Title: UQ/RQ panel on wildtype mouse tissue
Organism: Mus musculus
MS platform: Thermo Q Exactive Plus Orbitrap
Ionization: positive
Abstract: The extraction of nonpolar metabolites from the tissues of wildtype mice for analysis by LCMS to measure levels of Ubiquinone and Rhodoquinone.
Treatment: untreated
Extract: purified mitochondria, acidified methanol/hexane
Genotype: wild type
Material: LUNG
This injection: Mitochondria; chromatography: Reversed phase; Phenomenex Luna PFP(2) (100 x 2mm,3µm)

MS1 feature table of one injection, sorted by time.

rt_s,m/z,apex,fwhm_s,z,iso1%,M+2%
42,669.329,3.1e4,2,1,53,-
42,737.261,5.6e4,2,1,37,43
42,677.286,5.0e4,2,-,-,-
42,760.221,3.1e4,215,1,57,29
42,667.332,2.6e4,2,1,32,-
42,645.331,2.1e4,2,1,53,-
42,764.394,1.9e4,2,-,-,-
42,743.277,1.4e4,2,-,-,-
42,691.333,3.6e4,2,1,33,-
42,713.261,3.5e4,2,1,36,50
42,789.633,3.4e4,16,-,-,-
42,693.313,3.1e4,2,1,33,-
42,678.299,1.7e4,2,-,-,-
42,979.581,4.5e4,2,1,54,20
42,638.162,3.7e4,2,-,-,-
42,759.223,3.3e4,212,-,-,-
42,614.164,2.9e4,2,-,-,-
42,926.758,1.8e4,25,1,66,-
42,610.261,3.1e4,1,-,-,-
42,602.211,2.4e4,4,1,42,-
42,621.214,2.3e4,2,-,-,-
42,626.212,2.1e4,2,1,43,-
42,628.216,3.6e4,2,1,35,-
42,604.217,3.4e4,3,1,26,41
42,622.210,2.3e4,2,-,-,-
42,811.602,2.0e4,17,-,-,-
42,740.393,1.5e4,2,1,37,-
42,608.226,3.2e4,2,1,27,-
42,686.202,2.9e4,211,-,-,-
42,812.540,2.0e4,2,-,-,-
42,845.695,1.9e4,14,-,-,-
42,640.171,1.9e4,3,1,44,-
42,619.184,1.8e4,2,-,-,-
42,600.216,1.5e4,2,-,-,-
43,624.204,2.8e4,2,1,47,-
43,648.211,2.5e4,2,-,-,-
43,763.613,2.1e4,22,-,-,-
43,601.219,1.4e4,2,-,-,-
43,909.540,3.2e4,7,-,-,-
43,632.229,2.7e4,2,1,46,-
43,630.219,1.6e4,2,1,51,-
43,756.553,1.4e4,4,-,-,-
43,813.695,1.8e4,2,-,-,-
43,759.574,1.4e4,15,-,-,-
43,833.435,1.5e4,3,1,59,-
43,620.190,1.9e4,3,-,-,-
43,687.200,1.6e4,141,-,-,-
44,649.378,3.3e4,3,1,36,-
44,814.537,1.6e4,2,-,-,-
44,630.228,1.4e4,2,-,-,-
44,618.196,3.1e4,5,-,-,-
44,650.216,1.5e4,3,-,-,-
46,622.375,1.7e4,2,-,-,-
47,700.543,1.5e4,2,-,-,-
47,959.612,2.7e4,2,1,53,-
47,722.504,1.8e4,21,-,-,-
47,814.540,1.5e4,2,-,-,-
48,709.512,1.7e4,8,-,-,-
48,709.268,1.8e4,1,-,-,-
48,778.567,1.4e4,5,-,-,-
48,620.217,4.9e4,3,1,37,44
49,604.246,1.7e4,2,1,30,43
49,614.275,1.9e4,2,1,35,-
49,813.691,1.9e4,2,-,-,-
49,837.538,3.4e4,113,-,-,-
50,673.846,1.4e4,1,-,-,-
50,902.752,1.4e4,23,-,-,-
50,884.596,1.6e4,2,-,-,-
51,700.535,2.1e4,2,-,-,-
51,616.466,2.0e4,3,1,34,-
51,784.587,1.9e4,9,-,-,-
51,840.568,4.5e4,4,1,47,-
52,624.395,3.8e4,3,1,42,14
53,684.203,4.9e4,215,-,-,-
53,789.621,3.1e4,3,-,-,-
53,813.535,1.9e4,1,-,-,-
53,604.537,1.5e4,21,-,-,-
53,845.692,1.5e4,2,-,-,-
53,838.550,1.7e4,4,-,-,-
53,688.583,2.7e4,2,-,-,-
53,768.829,1.6e4,1,-,-,-
53,838.537,1.4e4,2,-,-,-
53,768.249,1.6e4,1,-,-,-
54,814.540,1.9e4,10,-,-,-
54,634.455,1.8e4,17,-,-,-
54,814.682,1.5e4,31,-,-,-
54,836.533,5.7e4,120,-,-,-
55,870.706,1.9e4,32,-,-,-
55,813.532,1.5e4,2,-,-,-
56,716.542,1.5e4,4,-,-,-
56,854.586,1.8e4,3,1,55,38
56,813.546,2.1e4,1,-,-,-
57,820.605,2.3e4,2,1,47,25
57,813.535,1.7e4,1,-,-,-
57,810.597,4.2e4,23,1,55,-
58,784.586,1.9e4,10,-,-,-
58,812.518,3.4e4,30,-,-,-
58,811.582,2.1e4,1,-,-,-
58,700.531,2.0e4,28,-,-,-
58,854.579,1.6e4,3,-,-,-
58,845.697,2.0e4,8,-,-,-
59,814.530,1.5e4,1,-,-,-
59,838.538,1.4e4,3,-,-,-
59,774.541,1.7e4,7,-,-,-
60,767.543,2.1e4,9,-,-,-
60,814.541,1.8e4,1,-,-,-
60,838.552,1.4e4,1,-,-,-
60,723.510,1.8e4,5,-,-,-
61,813.534,1.7e4,2,-,-,-
61,722.505,4.1e4,4,-,-,-
61,813.549,1.6e4,2,-,-,-
62,926.758,1.8e4,22,-,-,-
62,651.536,1.6e4,60,-,-,-
62,759.574,1.4e4,9,-,-,-
62,813.687,2.2e4,13,-,-,-
62,716.533,1.5e4,6,-,-,-
62,678.480,4.3e4,5,1,51,-
62,726.543,3.2e4,82,-,-,-
63,813.536,1.7e4,8,-,-,-
64,634.454,4.6e4,5,1,40,-
64,716.539,1.7e4,6,-,-,-
65,813.686,2.1e4,4,-,-,-
65,774.542,1.9e4,10,-,-,-
66,703.553,1.4e4,6,-,-,-
66,747.579,2.5e4,29,-,-,-
66,838.538,1.5e4,9,-,-,-
67,819.587,1.4e4,1,-,-,-
67,819.595,1.9e4,23,-,-,-
68,813.687,2.3e4,8,-,-,-
68,707.543,1.7e4,54,-,-,-
68,702.537,6.1e4,4,1,49,-
69,610.184,2.3e4,207,-,-,-
69,888.570,2.7e4,83,-,-,-
70,770.568,1.4e4,1,-,-,-
71,838.545,1.4e4,4,-,-,-
71,887.566,5.1e4,199,-,-,-
71,813.695,1.8e4,2,-,-,-
72,756.035,1.5e4,2,-,-,-
72,816.713,1.9e4,26,-,-,-
72,755.535,2.3e4,4,-,-,-
73,804.584,1.4e4,11,-,-,-
73,754.544,1.4e4,4,-,-,-
73,622.519,1.4e4,3,1,51,-
73,892.659,1.4e4,1,-,-,-
74,734.020,1.9e4,2,-,-,-
75,711.505,2.5e4,3,-,-,-
75,759.568,1.5e4,7,-,-,-
75,730.566,1.5e4,20,-,-,-
75,813.547,1.9e4,3,-,-,-
75,848.631,1.8e4,3,1,45,-
75,845.697,1.7e4,33,-,-,-
75,712.007,1.8e4,3,2,63,-
76,628.541,5.7e4,41,-,-,-
77,689.494,2.6e4,3,2,84,-
77,629.549,2.7e4,40,-,-,-
77,804.600,3.0e4,3,1,40,-
78,754.537,1.4e4,2,-,-,-
79,667.479,2.9e4,2,2,72,-
79,813.533,1.4e4,2,-,-,-
80,906.602,2.0e4,21,-,-,-
80,692.525,2.0e4,83,-,-,-
80,645.465,3.3e4,3,2,73,-
82,813.547,1.9e4,2,-,-,-
82,623.453,3.5e4,3,2,68,-
82,716.552,5.7e4,3,1,44,-
83,787.595,3.4e4,69,-,-,-
83,813.689,2.1e4,15,-,-,-
84,601.438,3.4e4,3,-,-,-
85,601.943,1.8e4,3,2,48,-
85,673.531,3.4e4,3,-,-,-
85,814.535,2.2e4,40,-,-,-
85,774.554,1.4e4,10,-,-,-
86,838.538,1.5e4,7,-,-,-
87,727.547,1.4e4,48,-,-,-
88,720.552,2.2e4,116,-,-,-
89,906.602,2.2e4,16,1,38,-
89,832.242,2.8e4,213,-,-,-
90,814.527,1.5e4,1,-,-,-
90,819.595,2.1e4,35,-,-,-
91,754.540,1.6e4,4,-,-,-
91,628.541,5.6e4,132,-,-,-
91,747.579,1.8e4,9,-,-,-
91,846.616,2.2e4,64,-,-,-
92,813.690,1.9e4,6,-,-,-
93,719.543,4.6e4,87,-,-,-
94,926.758,1.7e4,18,-,-,-
94,774.592,2.6e4,3,-,-,-
95,813.541,2.0e4,7,-,-,-
95,813.699,1.8e4,4,-,-,-
96,707.543,1.8e4,23,-,-,-
97,617.180,4.4e4,7,-,-,-
97,730.570,3.7e4,5,-,-,-
97,657.204,2.6e4,6,-,-,-
98,731.578,1.8e4,6,-,-,-
98,796.567,1.4e4,18,-,-,-
98,747.579,1.5e4,3,-,-,-
100,889.574,1.4e4,61,-,-,-
101,770.047,1.5e4,3,-,-,-
101,686.542,3.6e4,4,1,46,-
102,747.544,2.9e4,2,-,-,-
102,745.561,1.7e4,16,-,-,-
102,748.036,1.6e4,3,-,-,-
103,925.511,2.2e4,9,-,-,-
103,814.532,1.5e4,7,-,-,-
105,636.323,2.9e4,5,-,-,-
105,747.575,1.5e4,3,-,-,-
105,749.532,1.4e4,33,-,-,-
105,642.516,4.4e4,3,1,42,-
105,726.024,1.8e4,3,-,-,-
106,703.505,2.6e4,5,-,-,-
107,704.009,1.8e4,3,2,89,-
107,838.539,1.5e4,2,1,63,-
107,747.572,1.4e4,1,-,-,-
107,909.545,1.5e4,2,-,-,-
108,685.205,3.3e4,214,-,-,-
109,813.689,2.1e4,11,-,-,-
109,813.535,1.8e4,3,-,-,-
109,681.491,4.0e4,5,-,-,-
110,813.678,1.9e4,1,1,56,-
111,681.997,2.0e4,3,2,69,-
111,906.602,1.9e4,15,-,-,-
113,659.985,2.0e4,3,-,-,-
113,814.534,1.7e4,11,-,-,-
113,659.484,2.4e4,5,1,58,-
114,747.579,1.6e4,10,-,-,-
115,846.614,2.1e4,13,-,-,-
115,795.569,1.6e4,5,-,-,-
116,637.470,2.4e4,3,-,-,-
117,838.538,1.5e4,7,-,-,-
117,637.971,2.0e4,4,-,-,-
119,709.512,1.5e4,4,-,-,-
119,615.457,2.7e4,4,2,59,-
119,838.553,1.4e4,3,-,-,-
121,722.508,1.5e4,2,-,-,-
121,814.530,1.5e4,4,-,-,-
122,604.537,1.7e4,183,-,-,-
123,770.562,4.8e4,76,-,-,-
123,846.615,1.9e4,17,-,-,-
125,838.540,1.4e4,5,-,-,-
126,906.602,2.3e4,38,1,39,-
126,814.530,1.5e4,6,-,-,-
126,838.537,1.5e4,3,-,-,-
129,814.539,1.6e4,3,1,46,-
129,709.509,1.5e4,12,-,-,-
131,804.579,1.5e4,4,-,-,-
131,909.549,1.7e4,2,-,-,-
131,804.565,1.5e4,2,1,63,-
131,707.544,2.0e4,38,-,-,-
131,813.536,2.0e4,21,-,-,-
131,796.569,1.6e4,18,-,-,-
132,667.500,4.3e4,3,1,50,-
132,754.545,3.2e4,5,1,43,-
132,731.583,1.5e4,16,-,-,-
132,926.758,1.8e4,49,-,-,-
132,644.494,2.6e4,6,1,37,-
132,811.599,2.2e4,12,-,-,-
132,756.556,1.9e4,5,-,-,-
132,814.527,1.6e4,3,-,-,-
132,781.587,1.6e4,22,-,-,-
133,747.583,1.4e4,2,-,-,-
133,814.540,1.4e4,2,1,62,-
134,709.510,1.6e4,18,-,-,-
135,909.538,1.9e4,35,-,-,-
137,813.537,1.9e4,7,-,-,-
137,754.555,1.8e4,7,1,43,-
138,813.688,2.2e4,43,-,-,-
143,747.576,1.7e4,30,-,-,-
143,781.587,1.4e4,12,-,-,-
145,846.615,2.1e4,20,-,-,-
147,796.566,1.5e4,7,-,-,-
147,813.538,1.9e4,6,-,-,-
147,840.565,2.0e4,1,-,-,-
149,834.244,2.2e4,125,-,-,-
150,838.536,1.5e4,6,-,-,-
150,909.547,1.5e4,2,-,-,-
151,748.525,1.5e4,13,-,-,-
152,813.540,1.9e4,2,1,77,-
152,888.570,2.4e4,53,-,-,-
153,813.527,2.2e4,2,-,-,-
154,698.179,2.6e4,4,-,-,-
154,722.504,1.7e4,40,-,-,-
154,781.579,1.4e4,3,-,-,-
155,909.560,1.5e4,3,-,-,-
155,780.583,3.5e4,29,-,-,-
155,813.682,2.0e4,2,-,-,-
155,703.551,1.6e4,4,-,-,-
155,672.223,2.9e4,9,-,-,-
156,814.675,1.4e4,4,-,-,-
156,813.514,2.5e4,7,-,-,-
156,748.526,1.4e4,2,-,-,-
156,628.198,2.7e4,9,-,-,-
156,796.569,1.8e4,13,-,-,-
157,664.155,2.5e4,8,-,-,-
157,726.544,1.8e4,14,-,-,-
157,731.584,1.4e4,9,-,-,-
157,671.220,5.9e4,10,-,-,-
157,814.697,1.6e4,2,-,-,-
157,837.555,2.3e4,5,-,-,-
157,832.592,2.1e4,3,-,-,-
157,954.791,2.3e4,7,-,-,-
157,728.529,1.7e4,2,-,-,-
157,872.721,1.5e4,3,-,-,-
158,763.607,4.9e4,7,-,-,-
158,906.591,1.7e4,2,-,-,-
158,828.551,1.6e4,5,-,-,-
158,707.544,3.4e4,7,-,-,-
158,927.762,2.3e4,7,-,-,-
158,871.706,2.7e4,6,-,-,-
158,908.413,2.6e4,7,-,-,-
158,866.674,2.2e4,4,-,-,-
158,736.576,2.0e4,6,-,-,-
158,830.563,1.8e4,5,-,-,-
158,756.552,4.4e4,6,1,41,-
158,621.514,2.7e4,4,1,22,-
158,816.711,2.7e4,13,-,-,-
158,922.725,2.1e4,6,1,68,-
158,874.741,2.1e4,6,-,-,-
158,731.577,1.4e4,1,-,-,-
158,774.536,1.6e4,1,-,-,-
158,805.561,1.6e4,5,-,-,-
158,846.660,1.4e4,1,-,-,-
158,784.584,6.1e4,6,-,-,-
158,835.604,5.8e4,7,-,-,-
158,928.773,5.3e4,7,-,-,-
158,807.575,4.0e4,7,-,-,-
158,856.578,2.6e4,6,-,-,-
159,812.522,4.5e4,5,-,-,-
159,926.759,3.7e4,7,-,-,-
159,886.765,2.3e4,7,1,59,-
159,780.561,6.0e4,6,1,50,-
159,870.701,4.6e4,6,-,-,-
159,813.696,2.8e4,5,-,-,-
159,798.537,2.0e4,8,-,-,-
159,704.528,1.7e4,8,-,-,-
159,811.601,5.1e4,6,-,-,-
159,804.559,3.1e4,6,-,-,-
159,892.681,1.9e4,6,-,-,-
159,812.631,1.8e4,4,-,-,-
159,767.551,1.7e4,8,-,-,-
159,648.455,2.3e4,4,1,64,-
159,909.416,1.6e4,5,-,-,-
159,785.586,2.3e4,7,-,-,-
159,728.524,2.1e4,3,1,40,-
159,952.774,1.6e4,6,-,-,-
159,747.575,1.5e4,18,-,-,-
159,929.777,3.0e4,7,1,34,-
159,832.587,2.6e4,4,1,50,-
159,901.746,5.3e4,7,1,52,-
160,774.553,1.6e4,5,-,-,-
160,814.538,1.4e4,4,-,-,-
160,908.405,1.5e4,1,-,-,-
161,726.540,1.7e4,7,-,-,-
161,909.554,1.5e4,3,-,-,-
161,846.614,1.5e4,3,-,-,-
161,814.678,1.4e4,6,-,-,-
161,704.530,1.4e4,5,-,-,-
161,748.523,1.5e4,2,-,-,-
163,836.531,5.1e4,9,1,58,-
164,846.616,1.7e4,8,-,-,-
165,909.532,1.5e4,2,-,-,-
165,731.584,1.4e4,8,-,-,-
165,796.562,1.5e4,3,-,-,-
166,870.713,1.5e4,1,-,-,-
166,909.540,1.8e4,9,1,57,-
166,906.600,1.8e4,18,-,-,-
166,838.539,1.7e4,1,-,-,-
167,748.522,1.4e4,4,-,-,-
167,807.571,1.5e4,1,-,-,-
168,796.570,1.5e4,3,-,-,-
169,754.553,3.1e4,3,-,-,-
169,796.566,1.6e4,6,-,-,-
170,813.534,2.2e4,9,-,-,-
171,846.608,1.8e4,1,-,-,-
171,837.551,2.1e4,3,-,-,-
171,813.515,2.0e4,5,-,-,-
171,704.533,1.4e4,6,-,-,-
171,781.561,3.4e4,6,-,-,-
171,828.552,1.9e4,5,-,-,-
171,774.544,1.4e4,3,-,-,-
172,812.523,3.7e4,2,-,-,-
172,755.541,4.1e4,5,-,-,-
172,809.587,4.0e4,5,-,-,-
172,728.528,2.2e4,5,-,-,-
172,886.763,2.0e4,6,-,-,-
172,892.679,2.0e4,6,-,-,-
172,857.584,1.5e4,4,1,82,-
172,909.546,1.5e4,3,-,-,-
172,952.771,1.5e4,6,-,-,-
172,607.485,2.0e4,4,1,53,-
172,736.574,1.7e4,4,-,-,-
172,631.495,1.4e4,1,-,-,-
172,648.518,4.1e4,4,-,-,-
172,922.724,2.7e4,5,-,-,-
172,757.558,2.1e4,5,-,-,-
172,812.622,1.9e4,2,-,-,-
172,673.539,3.0e4,5,-,-,-
172,650.516,1.8e4,5,-,-,-
173,830.562,1.8e4,4,-,-,-
173,756.552,4.9e4,5,-,-,-
173,856.583,2.9e4,5,-,-,-
